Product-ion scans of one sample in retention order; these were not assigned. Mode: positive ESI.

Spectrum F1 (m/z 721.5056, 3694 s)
strong (>30%): 184.0250
medium (5-30%): 184.9806 579.6265 580.7465 702.8789 703.8832 704.9084
weak (<5%): 337.3569 482.3842 578.7146 606.9026 660.6055 685.8850 686.8348 688.9937

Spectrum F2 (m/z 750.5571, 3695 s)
strong (>30%): 184.1267 364.3181 387.3709 390.3131 392.3780 609.7999 626.6703 732.8370
medium (5-30%): 185.1078 359.3487 361.3599 565.7759 608.6982 663.6035 707.7083 715.8771 732.1803 733.6630

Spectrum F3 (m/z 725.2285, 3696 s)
strong (>30%): 364.3444 706.7177 707.6978
medium (5-30%): 361.3353 362.3679 365.3383 601.6716 608.8874 627.7474 664.7029 665.6871 666.7001 668.6752 669.6683 681.6758 682.6827 689.6395 708.4999

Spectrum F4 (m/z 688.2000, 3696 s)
strong (>30%): 149.0443 221.0835 225.0423 227.0384 287.0057 343.0143 359.0288 360.0281 361.0248 362.0250 363.0226
medium (5-30%): 151.0410 223.0797 239.0940 285.0086 344.0146 345.0133 357.0664

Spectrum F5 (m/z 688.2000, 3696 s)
strong (>30%): 430.2080 431.2010 432.1726 433.1535
medium (5-30%): 341.1008 342.1027 343.0917 344.0588 345.0786 355.1618 356.1366 357.1355 358.1287 359.1191 429.1898
weak (<5%): 283.2032 669.8923 671.4310

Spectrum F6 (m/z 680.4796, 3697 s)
strong (>30%): 624.6041 662.7573 663.6667
medium (5-30%): 295.3651 311.3617 568.4814 593.7120 620.7964 622.2242 623.7661 644.7089 645.7795 648.5947 661.8661
weak (<5%): 297.3706 435.6705 510.2227 671.8623

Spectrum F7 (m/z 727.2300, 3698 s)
strong (>30%): 596.7775 683.6302 684.6748 708.6897 709.8024
medium (5-30%): 364.2692 365.3951 414.3593 415.3197 586.6727 595.8375 603.5610 609.8505 667.6893 668.6495 669.8054 670.7019 691.8164

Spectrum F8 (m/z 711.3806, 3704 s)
strong (>30%): 337.3236 694.2578
medium (5-30%): 319.3400 340.0094 370.4272 580.7352 655.5930 665.5665 692.7881
weak (<5%): 311.3369 338.2357 586.7225 590.7501 612.6819 653.8466 654.6576 666.5798

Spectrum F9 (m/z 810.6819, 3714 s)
strong (>30%): 184.0728
medium (5-30%): 146.9813 605.5472 627.5898 751.5862
weak (<5%): 124.9996 626.5818

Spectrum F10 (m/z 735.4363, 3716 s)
strong (>30%): 184.0592 361.3997 379.4204 718.2869
medium (5-30%): 322.0198 593.7012 594.6434 716.8567
weak (<5%): 185.0581 592.8054

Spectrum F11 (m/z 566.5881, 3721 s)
strong (>30%): 267.3333
medium (5-30%): 282.3206 299.3752 300.3752 310.3671 327.3971 547.6849 548.7009
weak (<5%): 239.2827 328.3910 537.7935 549.6207

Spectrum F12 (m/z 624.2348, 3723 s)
strong (>30%): 149.0445 221.0836 225.0423 239.0942 295.1023 299.0611
medium (5-30%): 167.0550 207.0314 281.0505 313.1131 355.0688 369.1209
weak (<5%): 147.0651 209.0110 227.0212 359.0275

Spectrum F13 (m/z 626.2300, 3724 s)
strong (>30%): 149.0444 221.0835 223.0800 225.0421 227.0383 239.0940 295.1023
medium (5-30%): 167.0549 222.0838 226.0423 240.0949 241.0906 281.0508 283.0475 296.1026 297.0995 299.0608 301.0582

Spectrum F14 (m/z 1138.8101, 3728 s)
strong (>30%): 1107.0297 1121.0712 1121.9944
medium (5-30%): 336.3756 431.3374 505.2603 512.4285 517.3936 534.4917 651.7571 661.1199 814.7361 943.1218 989.9843 1081.3036 1104.9332 1124.2950 1129.9176

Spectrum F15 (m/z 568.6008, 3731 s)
strong (>30%): 300.3619
medium (5-30%): 267.3308 268.3069 301.2722 549.7477 550.7145
weak (<5%): 269.2738 282.3521 312.3707 551.7008

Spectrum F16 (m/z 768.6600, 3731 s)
strong (>30%): 264.2681 265.2713
medium (5-30%): 184.0728 252.2680 253.2713 266.2744 282.2785 283.2816
weak (<5%): 95.0854 236.2366 254.2746 284.2850 340.3568 341.3599 590.6122

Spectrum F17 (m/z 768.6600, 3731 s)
strong (>30%): 265.3199 587.7775 588.7301 605.7651
medium (5-30%): 266.2953 586.8123 589.7308 590.7595 604.7926 606.7329 709.6522
weak (<5%): 575.7697 576.7596 627.6466 725.6699

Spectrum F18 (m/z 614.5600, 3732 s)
strong (>30%): 264.2679
medium (5-30%): 250.2521 262.2520 265.2715 595.6199
weak (<5%): 266.2851 353.3952 357.0663 441.4492 596.5674

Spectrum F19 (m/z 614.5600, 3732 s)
strong (>30%): 264.2569 595.7692 596.6844
medium (5-30%): 250.2672 262.2628 265.2542 266.2983 341.3130 355.3102 357.1141 368.4308 369.4185 441.5100 468.6664 509.5404 579.6595 597.5903
weak (<5%): 481.5282

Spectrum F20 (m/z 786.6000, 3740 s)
strong (>30%): 184.0025
medium (5-30%): 645.6813 768.8439
weak (<5%): 184.8739 601.5973 726.6154 727.6561 767.8496

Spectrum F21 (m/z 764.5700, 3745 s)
strong (>30%): 184.0112 579.6349
medium (5-30%): 185.0245 186.0401 378.3257 467.4431 491.4298 623.5929 677.5233 704.9846 746.7950 747.7340
weak (<5%): 387.4050 577.5657 578.7046 640.7942 729.8436 746.0272

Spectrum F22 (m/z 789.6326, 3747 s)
strong (>30%): 184.0693 605.6696
medium (5-30%): 185.0288 186.0121 771.8188 772.8652
weak (<5%): 649.6650

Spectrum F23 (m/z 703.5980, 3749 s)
strong (>30%): 184.0179 364.2798 365.2888 685.6993
medium (5-30%): 339.3304 340.3836 351.4264 390.4095 391.4311 643.6891 645.7873 647.6126 667.8260 684.8062 686.6508
weak (<5%): 644.7913 657.8134 671.2047

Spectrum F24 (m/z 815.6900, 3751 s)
strong (>30%): 184.0592 797.8446
medium (5-30%): 185.0101 186.0403

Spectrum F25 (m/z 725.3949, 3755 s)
strong (>30%): 351.3484 708.3840
medium (5-30%): 333.3828 340.0625 707.2462
weak (<5%): 352.0667

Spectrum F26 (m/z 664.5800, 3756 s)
strong (>30%): 608.5168
medium (5-30%): 342.3970 552.4688 607.5809 646.9276 647.7131
weak (<5%): 341.4019 343.3742 551.4517 609.3427 629.7020

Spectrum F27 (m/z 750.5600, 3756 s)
strong (>30%): 184.0727
medium (5-30%): 185.0762 186.0770 626.5825
weak (<5%): 146.9811 750.5687

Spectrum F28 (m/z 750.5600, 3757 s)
strong (>30%): 184.0378 626.6946
medium (5-30%): 185.0076 185.9897 364.3820 387.3734 390.3240 392.3775 609.7861 732.5502
weak (<5%): 361.4176 608.9547 627.6747 663.5781 693.7875 694.7039 707.6594

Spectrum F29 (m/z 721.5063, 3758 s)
strong (>30%): 184.0529 703.8086
medium (5-30%): 185.0252 579.6291 580.6653 660.6949 663.7131 685.8070 686.7589 702.8339 704.8102
weak (<5%): 365.3800 661.7114 664.6635 665.5859 675.8445 684.7101 689.7339

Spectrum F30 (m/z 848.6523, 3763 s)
strong (>30%): 184.0529 707.7546
medium (5-30%): 663.8040 789.7684
weak (<5%): 184.8782 552.3457 788.7594 830.8784

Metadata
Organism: Homo sapiens
Acquired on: LTQ Orbitrap Velos
Study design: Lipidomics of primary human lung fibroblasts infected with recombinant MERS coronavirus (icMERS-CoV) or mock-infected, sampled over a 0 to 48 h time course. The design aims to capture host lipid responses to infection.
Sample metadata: method: lipidomics LC-MS/MS, HSST3 column, positive mode; material: primary lung fibroblasts; treatment: mock infection (control); time: 12 h
Data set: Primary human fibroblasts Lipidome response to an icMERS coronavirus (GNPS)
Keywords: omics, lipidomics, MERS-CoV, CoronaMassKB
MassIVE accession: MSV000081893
